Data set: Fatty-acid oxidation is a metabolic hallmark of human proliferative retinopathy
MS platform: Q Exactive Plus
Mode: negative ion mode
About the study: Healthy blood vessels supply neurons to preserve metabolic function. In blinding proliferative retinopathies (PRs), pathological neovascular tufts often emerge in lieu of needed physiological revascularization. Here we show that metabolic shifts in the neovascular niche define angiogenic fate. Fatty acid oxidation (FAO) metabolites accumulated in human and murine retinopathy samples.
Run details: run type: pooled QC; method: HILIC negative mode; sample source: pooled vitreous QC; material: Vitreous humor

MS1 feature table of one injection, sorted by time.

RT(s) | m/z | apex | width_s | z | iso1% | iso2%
320 | 113.022 | 9.4e5 | 7 | - | - | -
320 | 249.024 | 2.3e5 | 6 | - | - | -
320 | 246.995 | 1.9e5 | 13 | - | - | -
320 | 212.067 | 2.7e5 | 7 | - | - | -
320 | 124.015 | 3.0e5 | 6 | - | - | -
320 | 99.007 | 1.7e6 | 2 | - | - | -
320 | 129.020 | 6.3e5 | 2 | - | - | -
321 | 108.996 | 1.7e6 | 6 | - | - | -
321 | 76.970 | 1.6e6 | 2 | - | - | -
321 | 197.032 | 9.9e5 | 7 | 1 | 10 | -
321 | 175.051 | 3.1e5 | 15 | - | - | -
321 | 189.003 | 2.6e5 | 5 | - | - | -
321 | 335.050 | 3.4e5 | 4 | - | - | -
321 | 212.086 | 3.0e5 | 36 | - | - | -
321 | 135.030 | 1.6e6 | 1 | - | - | -
321 | 168.019 | 6.1e5 | 7 | - | - | -
321 | 141.011 | 4.4e5 | 6 | - | - | -
321 | 214.079 | 1.6e5 | 10 | - | - | -
321 | 119.017 | 1.2e6 | 2 | - | - | -
322 | 71.014 | 4.0e5 | 1 | - | - | -
322 | 167.015 | 2.1e5 | 3 | - | - | -
322 | 76.970 | 1.3e6 | 1 | - | - | -
323 | 272.089 | 2.0e5 | 3 | - | - | -
324 | 135.030 | 1.7e6 | 2 | - | - | -
324 | 214.082 | 2.0e5 | 6 | - | - | -
324 | 212.067 | 2.2e5 | 3 | - | - | -
324 | 142.999 | 1.6e6 | 5 | - | - | -
324 | 129.020 | 7.2e5 | 4 | - | - | -
324 | 71.014 | 4.4e5 | 2 | - | - | -
325 | 157.124 | 4.9e5 | 329 | - | - | -
325 | 135.030 | 1.8e6 | 3 | - | - | -
325 | 76.970 | 1.5e6 | 5 | - | - | -
325 | 119.017 | 1.3e6 | 2 | - | - | -
325 | 99.007 | 1.6e6 | 2 | - | - | -
325 | 154.999 | 5.3e5 | 59 | - | - | -
325 | 145.014 | 2.7e5 | 14 | - | - | -
325 | 540.319 | 2.4e5 | 21 | - | - | -
325 | 141.012 | 4.4e5 | 3 | - | - | -
325 | 85.030 | 1.8e5 | 8 | - | - | -
326 | 129.019 | 6.9e5 | 1 | - | - | -
326 | 497.276 | 2.6e5 | 52 | - | - | -
326 | 99.006 | 1.7e6 | 1 | - | - | -
326 | 108.996 | 1.6e6 | 5 | - | - | -
326 | 212.065 | 3.1e5 | 14 | - | - | -
327 | 142.999 | 1.6e6 | 3 | - | - | -
327 | 119.017 | 1.2e6 | 2 | - | - | -
327 | 137.025 | 1.9e5 | 9 | - | - | -
327 | 129.019 | 7.2e5 | 2 | - | - | -
327 | 141.011 | 4.3e5 | 5 | - | - | -
328 | 313.096 | 2.1e5 | 33 | - | - | -
328 | 85.030 | 1.9e5 | 5 | - | - | -
329 | 175.051 | 3.4e5 | 20 | - | - | -
329 | 173.017 | 1.6e5 | 2 | - | - | -
330 | 212.065 | 3.0e5 | 12 | - | - | -
330 | 135.030 | 1.8e6 | 5 | 1 | 7 | -
330 | 99.007 | 1.7e6 | 4 | - | - | -
331 | 129.019 | 7.4e5 | 3 | - | - | -
331 | 141.011 | 3.8e5 | 4 | - | - | -
331 | 142.999 | 1.7e6 | 5 | - | - | -
331 | 119.017 | 1.1e6 | 4 | 1 | 7 | -
331 | 514.303 | 9.3e5 | 73 | - | - | -
331 | 175.035 | 3.1e5 | 9 | - | - | -
331 | 108.996 | 1.5e6 | 3 | - | - | -
332 | 173.017 | 1.7e5 | 5 | - | - | -
333 | 175.025 | 1.2e6 | 4 | - | - | -
333 | 271.031 | 1.6e5 | 13 | - | - | -
333 | 142.999 | 1.8e6 | 3 | - | - | -
333 | 119.017 | 1.1e6 | 3 | - | - | -
333 | 132.996 | 4.2e5 | 223 | - | - | -
333 | 212.067 | 2.5e5 | 6 | - | - | -
333 | 85.029 | 1.6e5 | 2 | - | - | -
334 | 119.017 | 1.1e6 | 1 | 1 | 3 | -
335 | 71.014 | 4.5e5 | 12 | - | - | -
335 | 141.012 | 3.4e5 | 5 | - | - | -
335 | 129.019 | 7.0e5 | 4 | - | - | -
335 | 88.012 | 2.9e5 | 57 | - | - | -
335 | 76.970 | 1.7e6 | 5 | - | - | -
336 | 117.001 | 2.0e5 | 34 | - | - | -
336 | 141.023 | 3.9e5 | 43 | - | - | -
336 | 96.976 | 1.9e6 | 1 | - | - | -
336 | 99.007 | 1.6e6 | 4 | - | - | -
336 | 175.025 | 1.0e6 | 17 | - | - | -
336 | 129.019 | 7.1e5 | 2 | 1 | 6 | -
336 | 141.012 | 2.6e5 | 2 | - | - | -
336 | 141.024 | 1.6e5 | 12 | - | - | -
336 | 175.036 | 2.8e5 | 6 | - | - | -
337 | 135.030 | 1.9e6 | 2 | 1 | 6 | -
337 | 119.017 | 1.1e6 | 7 | - | - | -
337 | 142.999 | 1.6e6 | 2 | - | - | -
337 | 71.014 | 5.1e5 | 3 | - | - | -
338 | 175.036 | 2.9e5 | 3 | - | - | -
338 | 115.004 | 1.6e5 | 14 | - | - | -
338 | 135.030 | 1.9e6 | 3 | - | - | -
338 | 160.912 | 2.5e5 | 45 | - | - | -
339 | 175.036 | 2.6e5 | 4 | - | - | -
339 | 299.081 | 8.3e5 | 51 | 1 | 14 | -
339 | 175.051 | 2.9e5 | 30 | - | - | -
340 | 76.970 | 1.6e6 | 3 | - | - | -
340 | 129.019 | 6.8e5 | 2 | - | - | -
340 | 85.030 | 1.9e5 | 6 | - | - | -
341 | 135.030 | 1.9e6 | 3 | 1 | 6 | -
341 | 76.970 | 1.5e6 | 1 | - | - | -
341 | 99.007 | 1.5e6 | 4 | 1 | 2 | -
341 | 108.996 | 1.4e6 | 2 | - | - | -
341 | 96.976 | 1.7e6 | 2 | - | - | -
341 | 129.019 | 7.1e5 | 2 | - | - | -
342 | 274.105 | 2.3e5 | 4 | - | - | -
342 | 76.970 | 1.7e6 | 1 | - | - | -
342 | 108.996 | 1.5e6 | 2 | - | - | -
342 | 212.086 | 2.9e5 | 35 | - | - | -
343 | 108.996 | 1.6e6 | 3 | - | - | -
343 | 76.970 | 1.5e6 | 1 | - | - | -
343 | 175.036 | 2.7e5 | 8 | - | - | -
343 | 108.996 | 1.2e6 | 1 | - | - | -
343 | 141.011 | 3.3e5 | 8 | - | - | -
344 | 142.999 | 1.9e6 | 4 | 1 | 8 | -
344 | 129.019 | 7.6e5 | 11 | - | - | -
345 | 76.970 | 1.7e6 | 3 | - | - | -
345 | 108.996 | 1.5e6 | 1 | - | - | -
345 | 119.017 | 1.0e6 | 4 | - | - | -
346 | 116.072 | 2.6e5 | 107 | - | - | -
346 | 270.935 | 2.0e5 | 51 | - | - | -
346 | 119.017 | 1.0e6 | 2 | - | - | -
347 | 175.037 | 2.8e5 | 7 | - | - | -
348 | 175.053 | 2.4e5 | 8 | - | - | -
348 | 76.970 | 1.7e6 | 11 | - | - | -
348 | 141.011 | 3.2e5 | 4 | - | - | -
348 | 99.006 | 1.4e6 | 3 | - | - | -
348 | 119.017 | 1.0e6 | 3 | - | - | -
348 | 175.036 | 2.7e5 | 5 | - | - | -
348 | 85.030 | 1.9e5 | 8 | - | - | -
349 | 174.013 | 1.8e6 | 152 | - | - | -
349 | 142.999 | 1.8e6 | 5 | 1 | 7 | -
349 | 142.020 | 1.9e6 | 2 | - | - | -
351 | 108.996 | 1.5e6 | 4 | - | - | -
351 | 119.017 | 9.6e5 | 3 | - | - | -
351 | 175.035 | 2.7e5 | 4 | - | - | -
351 | 173.016 | 1.8e5 | 11 | - | - | -
352 | 212.066 | 2.7e5 | 13 | - | - | -
352 | 141.011 | 2.8e5 | 6 | - | - | -
352 | 119.017 | 8.4e5 | 1 | - | - | -
353 | 142.999 | 1.8e6 | 4 | - | - | -
353 | 108.996 | 1.5e6 | 4 | - | - | -
353 | 212.065 | 2.7e5 | 5 | - | - | -
353 | 173.001 | 1.6e5 | 5 | - | - | -
354 | 141.012 | 2.7e5 | 5 | - | - | -
354 | 450.276 | 2.1e5 | 17 | - | - | -
354 | 119.017 | 9.2e5 | 3 | 1 | 4 | -
354 | 129.019 | 6.5e5 | 2 | - | - | -
354 | 172.964 | 1.8e5 | 25 | - | - | -
355 | 274.060 | 4.6e5 | 140 | - | - | -
355 | 142.020 | 1.8e6 | 8 | - | - | -
355 | 175.036 | 2.7e5 | 7 | - | - | -
355 | 212.067 | 2.4e5 | 4 | - | - | -
356 | 116.929 | 4.4e5 | 24 | - | - | -
356 | 96.976 | 1.5e6 | 4 | - | - | -
356 | 129.019 | 6.4e5 | 2 | - | - | -
356 | 71.014 | 5.2e5 | 26 | - | - | -
356 | 141.011 | 2.8e5 | 9 | - | - | -
356 | 172.950 | 1.7e5 | 9 | - | - | -
356 | 119.017 | 9.0e5 | 3 | - | - | -
357 | 142.999 | 1.6e6 | 3 | - | - | -
357 | 175.036 | 2.9e5 | 3 | - | - | -
358 | 108.996 | 1.5e6 | 4 | - | - | -
358 | 173.017 | 1.8e5 | 12 | - | - | -
360 | 175.037 | 2.4e5 | 3 | - | - | -
360 | 142.999 | 1.7e6 | 2 | - | - | -
360 | 175.051 | 3.1e5 | 40 | - | - | -
360 | 173.017 | 1.7e5 | 3 | - | - | -
360 | 142.020 | 1.7e6 | 6 | 1 | 2 | -
360 | 96.976 | 1.5e6 | 23 | - | - | -
360 | 76.970 | 1.9e6 | 7 | - | - | -
361 | 129.019 | 6.4e5 | 4 | - | - | -
361 | 142.999 | 1.7e6 | 1 | - | - | -
362 | 260.974 | 2.5e5 | 54 | - | - | -
362 | 635.361 | 2.4e5 | 13 | - | - | -
362 | 172.950 | 1.8e5 | 5 | - | - | -
363 | 108.996 | 1.7e6 | 1 | - | - | -
363 | 119.017 | 1.0e6 | 12 | - | - | -
363 | 254.961 | 6.0e5 | 187 | - | - | -
363 | 90.986 | 3.0e5 | 12 | - | - | -
363 | 141.011 | 2.7e5 | 3 | - | - | -
363 | 175.036 | 2.7e5 | 7 | - | - | -
363 | 173.001 | 1.6e5 | 10 | - | - | -
364 | 212.067 | 3.0e5 | 11 | - | - | -
365 | 99.009 | 1.0e6 | 4 | - | - | -
365 | 129.019 | 5.7e5 | 3 | 1 | 7 | 12
365 | 175.014 | 4.0e5 | 90 | - | - | -
365 | 142.021 | 1.3e6 | 1 | - | - | -
366 | 175.036 | 2.4e5 | 4 | - | - | -
366 | 141.012 | 2.4e5 | 5 | - | - | -
367 | 121.030 | 3.8e5 | 2 | - | - | -
367 | 129.019 | 6.2e5 | 2 | - | - | -
368 | 212.065 | 2.9e5 | 42 | - | - | -
368 | 142.999 | 1.6e6 | 2 | 1 | 10 | -
368 | 71.014 | 4.1e5 | 6 | - | - | -
368 | 141.011 | 2.6e5 | 2 | - | - | -
368 | 175.036 | 2.5e5 | 5 | - | - | -
369 | 212.086 | 3.3e5 | 26 | - | - | -
369 | 142.020 | 1.6e6 | 7 | - | - | -
370 | 116.929 | 5.2e5 | 15 | - | - | -
370 | 99.006 | 1.1e6 | 1 | - | - | -
371 | 129.020 | 6.4e5 | 3 | 1 | 6 | -
371 | 175.036 | 2.3e5 | 6 | - | - | -
371 | 141.011 | 2.3e5 | 4 | - | - | -
371 | 130.088 | 2.2e5 | 97 | - | - | -
371 | 108.996 | 1.2e6 | 2 | - | - | -
372 | 116.929 | 5.2e5 | 4 | - | - | -
372 | 99.007 | 1.0e6 | 4 | 1 | 3 | -
372 | 129.019 | 6.2e5 | 1 | - | - | -
372 | 173.017 | 1.7e5 | 4 | - | - | -
372 | 142.999 | 1.6e6 | 7 | - | - | -
372 | 121.030 | 4.8e5 | 29 | - | - | -
372 | 173.017 | 1.7e5 | 8 | - | - | -
373 | 155.947 | 5.3e5 | 55 | - | - | -
373 | 154.999 | 3.4e5 | 45 | - | - | -
373 | 175.035 | 2.4e5 | 2 | - | - | -
373 | 108.996 | 1.3e6 | 1 | - | - | -
374 | 76.970 | 1.8e6 | 10 | - | - | -
374 | 119.017 | 9.3e5 | 11 | - | - | -
374 | 142.020 | 1.4e6 | 6 | - | - | -
374 | 141.012 | 2.2e5 | 4 | - | - | -
374 | 172.950 | 1.8e5 | 12 | - | - | -
374 | 138.020 | 2.5e5 | 60 | - | - | -
376 | 239.017 | 8.3e5 | 5 | - | - | -
376 | 120.013 | 2.4e5 | 5 | - | - | -
376 | 76.970 | 1.7e6 | 3 | - | - | -
376 | 108.996 | 1.3e6 | 3 | - | - | -
376 | 172.950 | 1.8e5 | 6 | - | - | -
376 | 142.999 | 1.6e6 | 3 | - | - | -
376 | 129.019 | 6.3e5 | 4 | - | - | -
377 | 175.037 | 1.7e5 | 2 | - | - | -
378 | 108.996 | 1.3e6 | 1 | - | - | -
378 | 141.012 | 2.1e5 | 8 | - | - | -
379 | 142.999 | 1.5e6 | 2 | - | - | -
379 | 175.036 | 2.6e5 | 8 | - | - | -
379 | 172.952 | 1.8e5 | 1 | - | - | -
379 | 71.014 | 3.6e5 | 6 | - | - | -
379 | 263.107 | 1.7e5 | 7 | - | - | -
380 | 172.950 | 2.0e5 | 6 | - | - | -
380 | 129.019 | 5.8e5 | 2 | - | - | -
381 | 99.006 | 9.0e5 | 2 | - | - | -
381 | 108.996 | 1.3e6 | 2 | - | - | -
382 | 99.007 | 9.9e5 | 7 | - | - | -
382 | 175.051 | 2.7e5 | 32 | - | - | -
382 | 76.970 | 1.8e6 | 6 | - | - | -
383 | 175.036 | 2.3e5 | 6 | - | - | -
383 | 129.019 | 6.0e5 | 4 | - | - | -
384 | 142.021 | 1.2e6 | 1 | - | - | -
385 | 108.996 | 1.3e6 | 1 | - | - | -
386 | 76.970 | 1.8e6 | 3 | - | - | -
386 | 141.023 | 2.2e5 | 22 | - | - | -
386 | 71.014 | 4.1e5 | 2 | - | - | -
386 | 108.996 | 1.3e6 | 3 | - | - | -
386 | 99.006 | 9.1e5 | 5 | - | - | -
386 | 175.036 | 2.7e5 | 5 | - | - | -
386 | 141.011 | 2.1e5 | 13 | - | - | -
387 | 99.009 | 7.1e5 | 5 | 1 | 4 | -
387 | 129.020 | 6.2e5 | 6 | - | - | -
387 | 142.999 | 1.5e6 | 1 | - | - | -
388 | 108.996 | 1.2e6 | 2 | - | - | -
388 | 334.144 | 1.6e5 | 19 | - | - | -
389 | 142.999 | 1.7e6 | 4 | - | - | -
389 | 172.950 | 2.0e5 | 2 | - | - | -
390 | 108.996 | 1.3e6 | 3 | - | - | -
390 | 175.036 | 2.6e5 | 7 | - | - | -
391 | 172.951 | 1.9e5 | 12 | - | - | -
393 | 108.996 | 1.2e6 | 1 | - | - | -
393 | 116.929 | 6.4e5 | 22 | - | - | -
393 | 76.970 | 1.9e6 | 5 | - | - | -
393 | 142.999 | 1.5e6 | 6 | - | - | -
393 | 155.947 | 5.3e5 | 22 | - | - | -
393 | 175.036 | 2.4e5 | 8 | - | - | -
394 | 212.085 | 2.6e5 | 24 | - | - | -
394 | 71.014 | 4.4e5 | 13 | - | - | -
395 | 119.017 | 8.0e5 | 12 | - | - | -
395 | 141.011 | 1.7e5 | 3 | - | - | -
396 | 129.019 | 5.8e5 | 3 | - | - | -
397 | 172.950 | 1.9e5 | 4 | - | - | -
397 | 141.012 | 1.7e5 | 4 | - | - | -
398 | 212.067 | 2.4e5 | 13 | - | - | -
398 | 76.970 | 1.8e6 | 4 | - | - | -
398 | 142.999 | 1.5e6 | 5 | - | - | -
398 | 142.021 | 1.0e6 | 1 | - | - | -
399 | 141.012 | 1.7e5 | 4 | - | - | -
400 | 175.036 | 2.3e5 | 5 | - | - | -
400 | 108.996 | 1.2e6 | 4 | - | - | -
402 | 175.036 | 2.5e5 | 6 | - | - | -
402 | 116.929 | 5.9e5 | 17 | - | - | -
403 | 76.970 | 1.9e6 | 4 | - | - | -
403 | 129.019 | 6.3e5 | 8 | 1 | 5 | -
403 | 194.906 | 4.5e5 | 71 | - | - | -
403 | 141.011 | 1.7e5 | 6 | - | - | -
404 | 106.023 | 2.7e5 | 134 | - | - | -
405 | 172.951 | 2.5e5 | 6 | - | - | -
405 | 175.035 | 2.5e5 | 7 | - | - | -
405 | 87.009 | 1.9e6 | 1 | - | - | -
405 | 76.970 | 1.9e6 | 3 | - | - | -
405 | 142.999 | 1.5e6 | 4 | - | - | -
405 | 141.023 | 1.8e5 | 13 | - | - | -
407 | 76.970 | 1.9e6 | 2 | - | - | -
408 | 212.065 | 2.7e5 | 20 | - | - | -
408 | 172.952 | 1.8e5 | 2 | - | - | -
408 | 172.951 | 2.3e5 | 9 | - | - | -
408 | 141.012 | 1.7e5 | 7 | - | - | -
408 | 87.009 | 1.8e6 | 1 | - | - | -
408 | 142.999 | 1.4e6 | 6 | - | - | -
408 | 175.036 | 2.3e5 | 11 | - | - | -
409 | 175.051 | 2.5e5 | 21 | - | - | -
410 | 108.996 | 1.1e6 | 2 | - | - | -
410 | 76.970 | 1.8e6 | 3 | - | - | -
411 | 108.996 | 1.1e6 | 1 | - | - | -
411 | 129.020 | 5.6e5 | 8 | - | - | -
412 | 87.009 | 1.5e6 | 2 | - | - | -
412 | 129.019 | 5.2e5 | 2 | - | - | -
412 | 156.944 | 4.6e5 | 60 | - | - | -
412 | 172.950 | 2.3e5 | 4 | - | - | -
413 | 108.996 | 1.2e6 | 3 | - | - | -
414 | 129.019 | 5.0e5 | 1 | - | - | -
414 | 212.086 | 2.6e5 | 22 | - | - | -
414 | 175.037 | 2.1e5 | 1 | - | - | -
414 | 142.999 | 1.3e6 | 1 | - | - | -
414 | 175.036 | 2.3e5 | 11 | - | - | -
415 | 199.970 | 1.4e6 | 6 | - | - | -
415 | 108.996 | 1.1e6 | 3 | - | - | -
415 | 119.017 | 7.6e5 | 24 | - | - | -
415 | 142.999 | 1.4e6 | 4 | - | - | -
416 | 164.012 | 5.4e5 | 6 | 2 | 15 | -
416 | 129.020 | 5.1e5 | 3 | - | - | -
417 | 329.031 | 1.4e6 | 5 | 1 | 12 | -
417 | 99.009 | 6.9e5 | 4 | - | - | -
417 | 471.297 | 2.2e5 | 107 | - | - | -
418 | 172.951 | 2.4e5 | 9 | - | - | -
420 | 142.999 | 1.2e6 | 4 | - | - | -
420 | 172.951 | 2.7e5 | 7 | - | - | -
420 | 175.035 | 2.4e5 | 7 | - | - | -
420 | 129.019 | 5.8e5 | 3 | - | - | -
421 | 119.017 | 7.3e5 | 6 | - | - | -
421 | 156.944 | 4.1e5 | 9 | - | - | -
423 | 172.951 | 2.4e5 | 4 | - | - | -
424 | 115.004 | 4.2e5 | 13 | - | - | -
424 | 175.036 | 2.4e5 | 7 | - | - | -
424 | 172.951 | 2.8e5 | 5 | - | - | -
425 | 188.057 | 6.9e5 | 5 | - | - | -
426 | 108.996 | 1.1e6 | 2 | - | - | -
427 | 119.017 | 7.2e5 | 9 | - | - | -
427 | 142.999 | 1.3e6 | 17 | - | - | -
427 | 205.072 | 3.4e5 | 7 | - | - | -
427 | 172.951 | 2.8e5 | 5 | - | - | -
427 | 175.036 | 2.4e5 | 7 | - | - | -
428 | 108.996 | 1.1e6 | 2 | - | - | -
429 | 127.001 | 1.3e6 | 2 | - | - | -
429 | 187.061 | 1.8e5 | 10 | - | - | -
430 | 115.004 | 1.0e6 | 5 | - | - | -
430 | 114.020 | 3.5e5 | 6 | - | - | -
431 | 88.040 | 3.2e5 | 5 | - | - | -
431 | 173.046 | 3.1e5 | 8 | - | - | -
431 | 108.996 | 1.0e6 | 4 | - | - | -
431 | 130.051 | 8.6e5 | 5 | 1 | 9 | -
431 | 172.952 | 2.7e5 | 3 | - | - | -
431 | 175.035 | 2.3e5 | 6 | - | - | -
432 | 117.019 | 3.6e5 | 11 | - | - | -
432 | 243.160 | 1.8e5 | 8 | - | - | -
432 | 87.009 | 8.3e5 | 23 | - | - | -
432 | 145.051 | 7.4e5 | 3 | 1 | 9 | -
432 | 187.098 | 4.6e5 | 7 | - | - | -
432 | 159.066 | 4.3e5 | 7 | - | - | -
432 | 173.082 | 2.5e5 | 7 | - | - | -
432 | 115.004 | 1.1e6 | 2 | - | - | -
432 | 99.045 | 3.2e5 | 6 | - | - | -
432 | 156.030 | 2.2e5 | 4 | - | - | -
433 | 108.996 | 1.1e6 | 1 | - | - | -
433 | 89.025 | 1.9e6 | 2 | - | - | -
434 | 145.051 | 9.7e5 | 1 | - | - | -
434 | 172.951 | 2.5e5 | 8 | - | - | -
434 | 76.970 | 2.0e6 | 6 | - | - | -
435 | 127.001 | 1.4e6 | 7 | - | - | -
435 | 145.051 | 1.1e6 | 6 | - | - | -
435 | 191.056 | 2.7e5 | 11 | - | - | -
435 | 108.996 | 1.1e6 | 3 | - | - | -
436 | 155.947 | 7.0e5 | 38 | - | - | -
436 | 175.051 | 2.4e5 | 14 | - | - | -
436 | 119.017 | 7.5e5 | 15 | - | - | -
436 | 212.086 | 2.7e5 | 19 | - | - | -
436 | 175.061 | 2.3e5 | 11 | - | - | -
437 | 76.970 | 1.9e6 | 5 | - | - | -
437 | 147.030 | 1.1e6 | 2 | 1 | 8 | -
437 | 127.001 | 1.3e6 | 2 | - | - | -
438 | 129.019 | 7.4e5 | 17 | - | - | -
438 | 87.045 | 4.0e5 | 6 | - | - | -
438 | 152.986 | 1.7e5 | 7 | - | - | -
438 | 172.951 | 2.5e5 | 4 | - | - | -
438 | 175.036 | 2.6e5 | 13 | - | - | -
439 | 73.029 | 1.2e6 | 2 | - | - | -
439 | 147.030 | 1.2e6 | 3 | - | - | -
439 | 127.001 | 1.3e6 | 3 | - | - | -
439 | 118.023 | 7.7e5 | 2 | - | - | -
440 | 213.074 | 1.8e5 | 3 | - | - | -
440 | 108.996 | 1.2e6 | 6 | - | - | -
440 | 133.014 | 7.7e5 | 1 | - | - | -
